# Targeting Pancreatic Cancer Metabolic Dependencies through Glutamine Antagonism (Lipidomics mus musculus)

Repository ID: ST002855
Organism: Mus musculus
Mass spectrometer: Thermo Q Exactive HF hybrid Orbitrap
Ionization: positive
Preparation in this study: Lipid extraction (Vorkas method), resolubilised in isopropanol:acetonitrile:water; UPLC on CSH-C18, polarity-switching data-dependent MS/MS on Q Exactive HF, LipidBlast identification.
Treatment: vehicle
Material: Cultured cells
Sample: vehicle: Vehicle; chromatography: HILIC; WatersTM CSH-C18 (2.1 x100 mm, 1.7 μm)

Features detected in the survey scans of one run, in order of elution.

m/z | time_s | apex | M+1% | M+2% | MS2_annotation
756.5300 | 810 | 2.1e5 | 51 | - |
790.5582 | 811 | 4.9e6 | 49 | 12 |
812.5406 | 811 | 1.0e6 | 46 | 11 |
768.5900 | 813 | 9.3e6 | 47 | 13 | PC O-36:4, C44H82NO7P [M+H]+
750.5428 | 813 | 2.6e6 | 48 | - |
826.6428 | 813 | 5.2e5 | 62 | - |
772.5247 | 813 | 4.7e5 | 50 | - |
766.5397 | 813 | 2.5e5 | 52 | - |
742.5758 | 814 | 4.7e5 | 47 | - |
802.6426 | 814 | 3.7e5 | 45 | 11 |
744.5900 | 816 | 8.7e6 | 45 | 12 |
766.5719 | 816 | 1.1e6 | 49 | - |
794.6055 | 817 | 8.5e6 | 52 | 14 | PC O-38:5, C46H84NO7P [M+H]+
776.5584 | 817 | 1.6e6 | 52 | 17 |
816.5876 | 817 | 1.3e6 | 48 | 15 |
852.6582 | 817 | 3.9e5 | 51 | 13 |
798.5399 | 817 | 3.1e5 | - | - |
799.5442 | 817 | 3.0e5 | 32 | - |
908.6216 | 819 | 2.3e5 | 52 | 18 |
734.5691 | 819 | 2.1e5 | - | - |
820.6206 | 820 | 1.9e6 | 56 | 16 | PC O-40:6, C48H86NO7P [M+H]+
674.5117 | 820 | 1.2e6 | 38 | - |
842.6030 | 820 | 2.7e5 | 52 | - |
742.5379 | 820 | 2.4e5 | 46 | - |
696.4936 | 820 | 2.3e5 | 44 | - |
724.5270 | 821 | 5.2e6 | 47 | 11 |
746.5088 | 821 | 1.0e6 | 47 | - |
768.4908 | 821 | 3.2e5 | 41 | - |
784.5844 | 823 | 1.2e6 | 47 | 14 |
834.6000 | 823 | 1.0e6 | 52 | - |
750.5425 | 824 | 2.2e6 | 46 | 11 |
772.5246 | 824 | 4.9e5 | 49 | 11 |
706.5748 | 824 | 4.6e5 | 46 | 13 |
754.5375 | 824 | 2.3e5 | 42 | - |
700.5278 | 825 | 3.6e5 | 43 | 9 |
704.5589 | 825 | 3.3e5 | 43 | - |
730.5382 | 825 | 2.4e5 | 48 | - |
731.6064 | 827 | 1.1e6 | 47 | 11 |
776.5582 | 827 | 3.1e5 | 44 | - |
753.5874 | 827 | 3.1e5 | 46 | - |
734.5694 | 828 | 9.3e6 | 47 | 11 |
676.5275 | 828 | 1.8e6 | 42 | 9 |
756.5510 | 828 | 1.5e6 | 41 | - |
698.5095 | 828 | 3.2e5 | 45 | - |
841.5284 | 828 | 3.1e5 | - | - |
756.5898 | 828 | 3.0e5 | 42 | - |
792.5881 | 828 | 2.8e5 | 50 | - |
792.6213 | 828 | 2.7e5 | - | - |
772.6113 | 828 | 2.4e5 | 28 | - |
726.5432 | 830 | 5.2e6 | 44 | 11 |
748.5250 | 830 | 8.3e5 | - | - |
768.5898 | 830 | 4.6e5 | 52 | - |
702.5431 | 832 | 1.6e6 | 37 | 7 |
556.4931 | 832 | 4.9e5 | 33 | - |
730.5742 | 832 | 4.9e5 | 51 | - |
774.5402 | 832 | 4.6e5 | - | - |
361.2218 | 832 | 3.3e5 | - | - |
782.6047 | 832 | 3.1e5 | 55 | - |
867.5439 | 832 | 3.0e5 | 56 | - |
1486.1199 | 832 | 2.1e5 | - | - |
760.5847 | 833 | 6.7e7 | 47 | 12 |
782.5662 | 833 | 7.3e6 | 47 | 11 |
818.6372 | 833 | 6.2e6 | 51 | 12 |
752.5593 | 833 | 4.2e6 | 53 | - |
706.5743 | 833 | 1.9e6 | 41 | - | PC O-31:0, C39H80NO7P [M+H]+
794.6050 | 833 | 5.2e5 | 54 | - |
798.5403 | 833 | 3.1e5 | 68 | - |
783.6367 | 833 | 2.6e5 | 67 | - |
778.5741 | 836 | 9.1e5 | 52 | - |
371.3151 | 836 | 4.9e5 | 29 | 4 |
1546.1768 | 836 | 4.4e5 | 99 | - |
1569.1619 | 836 | 2.7e5 | - | - |
786.6003 | 837 | 4.3e7 | 50 | 14 |
808.5816 | 837 | 5.7e6 | 48 | - |
810.6001 | 837 | 3.6e6 | 55 | - | PC 38:4, C46H84NO8P [M+H]+
844.6527 | 837 | 3.3e6 | 50 | 14 |
610.1840 | 837 | 3.1e6 | 46 | 30 |
770.6056 | 837 | 2.7e6 | 52 | 12 |
836.6154 | 837 | 1.4e6 | 54 | 14 |
391.2838 | 837 | 6.6e5 | 29 | 3 |
832.5814 | 837 | 5.1e5 | 53 | - |
582.5087 | 837 | 4.8e5 | 39 | - |
1572.1925 | 837 | 4.3e5 | - | - |
824.5552 | 837 | 3.2e5 | 52 | - |
868.6531 | 837 | 3.0e5 | - | - |
797.5911 | 837 | 2.1e5 | - | - |
732.5899 | 839 | 4.1e6 | 46 | 12 | PC O-33:1, C41H82NO7P [M+H]+
794.6257 | 839 | 1.7e6 | 47 | 76 |
754.5692 | 839 | 5.5e5 | 44 | - |
816.6077 | 839 | 4.8e5 | - | - |
893.5597 | 839 | 4.3e5 | 50 | 11 |
809.0834 | 839 | 3.6e5 | - | - |
790.6423 | 839 | 2.3e5 | - | - |
538.5191 | 840 | 2.6e6 | 38 | - |
520.5085 | 840 | 2.1e6 | 37 | - |
596.5722 | 840 | 2.1e6 | 37 | - |
560.5009 | 840 | 1.7e6 | 39 | - |
776.5800 | 840 | 4.2e5 | 47 | - |
750.5422 | 840 | 3.3e5 | 52 | - |
768.5537 | 840 | 2.9e5 | 49 | - |
443.4456 | 840 | 2.6e5 | 33 | - |
758.6058 | 842 | 1.2e6 | 47 | - |
818.6041 | 842 | 3.8e5 | 48 | - |
748.5851 | 844 | 4.5e5 | 47 | - |
768.5898 | 845 | 4.7e5 | 48 | - |
820.6417 | 845 | 4.5e5 | 55 | 12 |
537.8789 | 845 | 2.3e5 | - | - |
718.5383 | 847 | 3.4e6 | 44 | 9 |
740.5202 | 847 | 6.8e5 | 46 | - |
550.2172 | 847 | 2.7e5 | 42 | 23 |
733.6218 | 847 | 2.6e5 | - | - |
762.5017 | 847 | 2.3e5 | 46 | - |
688.5276 | 847 | 2.3e5 | - | - |
738.5433 | 848 | 2.2e5 | 54 | - |
768.5535 | 850 | 6.8e6 | 48 | 13 |
790.5354 | 850 | 1.2e6 | 53 | 13 |
794.5686 | 850 | 4.7e5 | 52 | - |
812.5171 | 850 | 3.1e5 | 59 | - |
744.5540 | 851 | 5.2e6 | 46 | 12 |
766.5357 | 851 | 9.5e5 | 46 | - |
788.5173 | 851 | 3.3e5 | 43 | - |
718.5748 | 852 | 1.9e6 | 42 | 6 | PC O-32:1, C40H80NO7P [M+H]+
532.4393 | 852 | 7.2e5 | 30 | 3 |
573.4657 | 852 | 6.8e5 | 38 | 5 |
820.6214 | 852 | 5.6e5 | 55 | - |
728.5590 | 852 | 5.6e5 | 48 | - |
515.4128 | 852 | 5.1e5 | 28 | 5 |
740.5581 | 852 | 2.9e5 | 49 | - |
537.3946 | 852 | 2.6e5 | 33 | - |
663.4538 | 853 | 2.6e6 | 49 | 11 |
770.6056 | 853 | 2.2e6 | 50 | - |
764.5740 | 853 | 1.2e6 | 52 | - |
680.4803 | 853 | 1.1e6 | 43 | 11 |
792.5874 | 853 | 3.3e5 | - | - |
721.5069 | 855 | 2.2e6 | 51 | 11 |
796.6211 | 855 | 1.6e6 | 54 | 15 |
750.5581 | 855 | 1.2e6 | 53 | 58 |
822.6369 | 855 | 7.3e5 | 54 | 14 |
595.5884 | 855 | 5.7e5 | 31 | - |
537.5352 | 855 | 5.0e5 | 37 | - |
690.5432 | 855 | 2.8e5 | 44 | - |
744.5902 | 856 | 8.8e6 | 48 | - |
766.5717 | 856 | 1.5e6 | 45 | - |
812.6158 | 856 | 1.4e6 | 50 | 14 |
798.5403 | 856 | 2.3e5 | - | - |
834.5974 | 856 | 2.2e5 | 42 | - |
716.5592 | 856 | 2.1e5 | 42 | - |
774.6000 | 858 | 1.8e6 | 50 | 14 |
776.5582 | 858 | 1.0e6 | 48 | - |
796.5825 | 858 | 2.7e5 | 50 | - |
447.3466 | 858 | 2.5e5 | 34 | - |
720.5902 | 859 | 9.3e6 | 46 | 11 | PC O-32:0, C40H82NO7P [M+H]+
540.5346 | 859 | 1.3e6 | 39 | - |
742.5722 | 859 | 1.3e6 | 47 | - |
800.6156 | 859 | 8.4e5 | 51 | 15 |
726.5428 | 859 | 8.4e5 | 49 | - |
562.5165 | 859 | 5.1e5 | - | - |
853.5646 | 862 | 3.8e5 | 43 | - |
769.0890 | 862 | 3.7e5 | - | - |
784.5608 | 862 | 3.1e5 | 55 | - |
746.6059 | 864 | 5.2e7 | 48 | 12 |
768.5872 | 864 | 7.0e6 | 45 | - |
804.6582 | 864 | 2.9e6 | 49 | 12 |
1493.2067 | 864 | 4.7e5 | - | - |
1515.1880 | 864 | 3.6e5 | - | - |
772.6210 | 865 | 1.6e7 | 50 | 13 | PC O-36:2, C44H86NO7P [M+H]+
794.6028 | 865 | 2.0e6 | 48 | - | C44H86NNaO7P+
796.6220 | 865 | 1.9e6 | 49 | 16 |
754.5742 | 865 | 1.5e6 | 44 | 10 |
830.6742 | 865 | 7.8e5 | 55 | - |
778.5737 | 865 | 6.0e5 | 57 | - |
776.5557 | 865 | 2.9e5 | - | - |
818.6037 | 865 | 2.3e5 | 53 | - |
780.5892 | 867 | 6.8e5 | 55 | 17 |
822.6368 | 867 | 5.5e5 | 56 | - |
879.5808 | 867 | 2.0e5 | 47 | - |
589.4605 | 868 | 5.0e5 | - | - |
770.5701 | 868 | 3.1e5 | 44 | - |
702.5431 | 870 | 6.1e6 | 45 | - |
724.5251 | 870 | 1.2e6 | 43 | - |
838.6314 | 870 | 4.3e5 | 54 | - |
732.5535 | 870 | 4.2e5 | 44 | - |
531.4076 | 870 | 4.1e5 | 37 | 5 |
746.5073 | 870 | 3.7e5 | 42 | - |
752.5587 | 871 | 2.6e6 | 47 | - |
812.6158 | 871 | 1.0e6 | 47 | - |
774.5405 | 871 | 5.2e5 | 53 | - |
728.5590 | 873 | 1.6e6 | 45 | 11 |
750.5403 | 873 | 3.6e5 | 48 | - |
734.6056 | 874 | 4.5e5 | 41 | 11 |
704.5588 | 877 | 7.9e6 | 43 | 10 |
726.5408 | 877 | 1.2e6 | 52 | - |
762.6002 | 877 | 1.2e6 | 54 | 14 |
748.5227 | 877 | 3.6e5 | 45 | - |
781.6195 | 877 | 2.9e5 | 46 | - |
563.5396 | 877 | 2.3e5 | 39 | - |
684.2032 | 878 | 8.3e6 | 66 | 45 |
730.5744 | 878 | 3.8e6 | 46 | 12 |
759.6373 | 878 | 1.3e6 | 47 | - |
754.5749 | 878 | 1.3e6 | 55 | - |
